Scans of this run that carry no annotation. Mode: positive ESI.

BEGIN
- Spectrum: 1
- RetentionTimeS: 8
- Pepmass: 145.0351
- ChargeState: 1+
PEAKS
56.9653 ... 4
62.9295 ... 5
84.9598 ... 100
85.9631 ... 2
86.9556 ... 2
97.0076 ... 6
102.9703 ... 27
103.9555 ... 3
116.9720 ... 1
118.9674 ... 1
120.9808 ... 18
121.9661 ... 28
122.0192 ... 72
125.9865 ... 1
138.9912 ... 2
END

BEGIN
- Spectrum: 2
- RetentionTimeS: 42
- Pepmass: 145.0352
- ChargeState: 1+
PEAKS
56.9652 ... 3
62.9294 ... 4
84.9598 ... 100
85.9633 ... 2
86.9559 ... 1
97.0077 ... 7
102.9703 ... 29
103.9557 ... 2
104.0085 ... 1
120.9808 ... 18
121.9662 ... 27
122.0192 ... 70
123.0225 ... 1
138.9916 ... 2
END

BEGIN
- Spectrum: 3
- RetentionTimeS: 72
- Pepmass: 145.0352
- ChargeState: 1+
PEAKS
56.9653 ... 3
62.9294 ... 5
78.9971 ... 1
84.9598 ... 100
85.9630 ... 3
86.9557 ... 1
97.0077 ... 7
102.9703 ... 31
103.9558 ... 3
104.0087 ... 1
120.9809 ... 17
121.9662 ... 30
122.0192 ... 79
138.9914 ... 2
145.0353 ... 1
END

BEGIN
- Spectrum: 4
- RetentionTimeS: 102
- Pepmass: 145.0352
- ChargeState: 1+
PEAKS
56.9652 ... 3
62.9294 ... 4
84.9598 ... 100
85.9632 ... 2
86.9556 ... 1
97.0076 ... 6
102.9702 ... 31
103.9555 ... 2
104.0084 ... 1
118.9674 ... 1
120.9808 ... 18
121.9661 ... 25
122.0192 ... 71
138.9915 ... 3
145.0348 ... 1
END

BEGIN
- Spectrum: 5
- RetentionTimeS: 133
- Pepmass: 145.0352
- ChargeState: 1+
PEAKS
56.9652 ... 4
62.9294 ... 5
84.9598 ... 100
85.9631 ... 2
86.9557 ... 1
97.0076 ... 5
102.9702 ... 31
103.9556 ... 2
104.0086 ... 1
118.9673 ... 1
120.9808 ... 19
121.9661 ... 24
122.0192 ... 75
123.0230 ... 1
138.9915 ... 2
145.0354 ... 1
END

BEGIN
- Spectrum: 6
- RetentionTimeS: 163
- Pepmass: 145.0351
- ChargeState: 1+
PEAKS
56.9652 ... 4
62.9294 ... 4
84.9598 ... 100
85.9630 ... 3
97.0076 ... 7
102.9702 ... 32
103.9558 ... 3
118.9677 ... 1
120.9808 ... 19
121.9661 ... 25
122.0192 ... 73
138.9911 ... 3
END

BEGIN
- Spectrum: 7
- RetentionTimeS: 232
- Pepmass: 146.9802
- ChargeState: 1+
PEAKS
64.9276 ... 15
82.9378 ... 1
84.9596 ... 6
88.9526 ... 5
92.0186 ... 1
97.0077 ... 7
102.9703 ... 1
105.9537 ... 8
106.9629 ... 1
120.0236 ... 2
121.9659 ... 1
122.0192 ... 7
122.9695 ... 2
123.0223 ... 1
123.9643 ... 100
124.0148 ... 33
142.0253 ... 6
146.9809 ... 6
END

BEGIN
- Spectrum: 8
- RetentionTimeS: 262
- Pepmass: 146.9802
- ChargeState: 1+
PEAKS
64.9276 ... 18
83.0131 ... 1
84.9599 ... 4
88.9525 ... 4
97.0078 ... 3
105.9538 ... 9
121.9661 ... 2
122.0192 ... 4
122.9695 ... 2
123.9643 ... 100
124.0149 ... 32
124.9678 ... 1
142.0255 ... 5
146.9808 ... 4
END

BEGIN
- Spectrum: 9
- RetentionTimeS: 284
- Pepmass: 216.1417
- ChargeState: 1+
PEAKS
70.0731 ... 5
80.9481 ... 7
151.9381 ... 26
157.0267 ... 9
174.9773 ... 6
176.1470 ... 6
216.1416 ... 100
END

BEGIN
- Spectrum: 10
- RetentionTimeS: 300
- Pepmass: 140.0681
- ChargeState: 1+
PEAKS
56.9653 ... 98
58.9612 ... 2
70.9421 ... 1
72.9374 ... 3
74.0967 ... 60
74.9756 ... 1
75.1000 ... 1
90.9479 ... 1
97.9914 ... 5
98.9613 ... 1
100.0243 ... 1
111.9682 ... 5
113.9637 ... 3
114.0889 ... 6
116.0019 ... 5
116.9659 ... 8
116.9731 ... 13
129.9790 ... 3
131.9742 ... 2
140.0682 ... 100
END

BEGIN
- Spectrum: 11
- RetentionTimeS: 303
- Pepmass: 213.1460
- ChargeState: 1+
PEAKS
83.0220 ... 3
84.9600 ... 4
88.0756 ... 25
88.9526 ... 3
90.9033 ... 4
98.1330 ... 3
128.9600 ... 3
129.0475 ... 3
131.9299 ... 12
145.0429 ... 15
149.9405 ... 43
149.9606 ... 3
172.9768 ... 5
213.1446 ... 100
END

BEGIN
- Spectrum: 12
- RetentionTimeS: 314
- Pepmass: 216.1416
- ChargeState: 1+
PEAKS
68.9427 ... 3
80.9481 ... 4
92.0525 ... 13
122.0637 ... 3
133.8221 ... 3
136.9504 ... 3
141.1580 ... 3
151.9385 ... 17
157.0258 ... 6
167.1568 ... 3
176.1466 ... 7
216.1416 ... 100
END

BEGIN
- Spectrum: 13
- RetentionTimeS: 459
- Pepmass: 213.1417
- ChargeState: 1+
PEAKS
64.9367 ... 2
82.9450 ... 4
88.0757 ... 31
88.9525 ... 5
89.0597 ... 3
90.9034 ... 11
128.8641 ... 3
129.0477 ... 6
129.8241 ... 2
131.9297 ... 32
145.0428 ... 6
149.9405 ... 100
163.9543 ... 3
165.8176 ... 3
166.9883 ... 4
167.9518 ... 5
172.9564 ... 7
195.1310 ... 6
213.1419 ... 44
END

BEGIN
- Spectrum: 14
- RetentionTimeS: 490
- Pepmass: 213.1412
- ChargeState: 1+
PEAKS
82.9450 ... 4
84.9600 ... 3
88.0755 ... 29
88.9526 ... 5
90.9032 ... 11
129.0477 ... 5
131.9297 ... 38
138.1013 ... 3
145.0423 ... 5
148.9440 ... 4
148.9677 ... 3
149.9403 ... 100
167.9511 ... 12
172.9556 ... 12
195.1319 ... 4
197.1087 ... 3
213.1414 ... 40
END

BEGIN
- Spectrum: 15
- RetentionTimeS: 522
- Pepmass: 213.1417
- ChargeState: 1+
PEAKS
51.8987 ... 2
70.0656 ... 2
88.0757 ... 20
90.9034 ... 9
129.0478 ... 5
130.9340 ... 2
131.9299 ... 26
145.0428 ... 9
148.9437 ... 8
148.9682 ... 3
149.9404 ... 100
167.9514 ... 11
172.9566 ... 10
195.1312 ... 3
213.1416 ... 44
END

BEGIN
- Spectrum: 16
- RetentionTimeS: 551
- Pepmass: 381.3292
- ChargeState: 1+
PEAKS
54.9950 ... 2
83.0896 ... 3
90.9767 ... 3
129.0477 ... 15
131.0272 ... 3
145.0429 ... 14
363.3219 ... 4
381.3296 ... 100
END

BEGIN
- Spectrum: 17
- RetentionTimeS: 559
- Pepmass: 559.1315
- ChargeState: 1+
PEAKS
50.9157 ... 2
73.0472 ... 2
90.9772 ... 3
91.0574 ... 11
222.1002 ... 2
223.0635 ... 2
239.8539 ... 2
287.0063 ... 2
301.0580 ... 2
358.0686 ... 3
359.0672 ... 3
404.2621 ... 2
439.7092 ... 2
559.1319 ... 100
END

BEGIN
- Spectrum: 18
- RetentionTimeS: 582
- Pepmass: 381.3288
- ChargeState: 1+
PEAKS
63.9023 ... 2
129.0479 ... 15
145.0426 ... 24
147.0217 ... 3
152.9804 ... 2
363.3184 ... 5
381.3293 ... 100
END

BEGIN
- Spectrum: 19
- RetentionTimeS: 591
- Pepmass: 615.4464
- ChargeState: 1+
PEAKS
89.0596 ... 24
91.0574 ... 5
304.0263 ... 6
481.3134 ... 6
530.0131 ... 6
615.4434 ... 100
END

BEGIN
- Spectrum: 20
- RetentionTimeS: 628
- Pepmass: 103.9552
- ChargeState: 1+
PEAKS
58.0655 ... 11
59.0609 ... 7
62.9294 ... 100
76.0985 ... 5
END

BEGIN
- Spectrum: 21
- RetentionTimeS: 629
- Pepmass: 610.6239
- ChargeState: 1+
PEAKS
281.2945 ... 28
282.2782 ... 100
299.3046 ... 13
309.3263 ... 32
310.3088 ... 90
311.2901 ... 15
312.3018 ... 6
327.3368 ... 25
391.6664 ... 6
396.3467 ... 6
447.4473 ... 7
551.3050 ... 6
565.5666 ... 30
END

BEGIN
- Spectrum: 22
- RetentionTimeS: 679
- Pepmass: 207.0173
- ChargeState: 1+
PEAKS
115.9643 ... 100
125.0291 ... 6
133.9751 ... 36
165.1130 ... 45
165.9908 ... 6
184.0022 ... 10
END

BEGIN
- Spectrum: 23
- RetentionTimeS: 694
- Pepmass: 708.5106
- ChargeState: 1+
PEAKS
57.0704 ... 6
84.8862 ... 3
97.0468 ... 2
156.0450 ... 3
327.0765 ... 5
383.1411 ... 31
384.1443 ... 6
439.2036 ... 43
440.2078 ... 14
495.2659 ... 100
496.2676 ... 20
551.3275 ... 44
552.3323 ... 16
607.3909 ... 44
608.3929 ... 13
663.4573 ... 26
664.4602 ... 13
END

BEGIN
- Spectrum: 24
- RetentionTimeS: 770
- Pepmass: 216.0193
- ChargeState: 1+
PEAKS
80.9479 ... 20
90.9766 ... 6
109.0761 ... 2
111.0553 ... 1
133.9274 ... 1
134.0709 ... 3
138.9926 ... 4
148.9770 ... 8
150.9751 ... 7
151.9378 ... 6
160.9771 ... 4
162.9926 ... 8
164.9909 ... 23
165.9954 ... 2
174.1026 ... 2
174.9931 ... 2
175.0974 ... 2
177.0082 ... 9
193.0035 ... 100
193.0220 ... 21
194.0063 ... 3
216.0198 ... 13
END

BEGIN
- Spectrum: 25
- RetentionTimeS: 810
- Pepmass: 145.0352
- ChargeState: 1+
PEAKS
56.9652 ... 4
62.9295 ... 9
72.9373 ... 1
84.9598 ... 100
85.9631 ... 3
86.9557 ... 1
97.0076 ... 7
102.9703 ... 31
103.9557 ... 4
116.9720 ... 1
118.9673 ... 2
120.9809 ... 19
121.9661 ... 52
122.0192 ... 68
123.0227 ... 1
125.9860 ... 1
138.9919 ... 2
END

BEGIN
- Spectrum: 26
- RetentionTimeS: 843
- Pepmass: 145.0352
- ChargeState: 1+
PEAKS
56.9652 ... 4
62.9295 ... 8
84.9598 ... 100
85.9632 ... 3
86.9558 ... 1
97.0076 ... 6
102.9702 ... 29
103.9556 ... 5
104.0086 ... 1
116.9722 ... 1
118.9673 ... 2
120.9808 ... 19
121.9661 ... 52
122.0192 ... 76
138.9917 ... 3
145.0350 ... 1
END

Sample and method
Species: Homo sapiens
Acquired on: Q Exactive
Dose: dilution factor 125
Method: Kinetex 1.7 um C18
Material: serum (NIST SRM 1950)
Extract: 80% ethanol
Project: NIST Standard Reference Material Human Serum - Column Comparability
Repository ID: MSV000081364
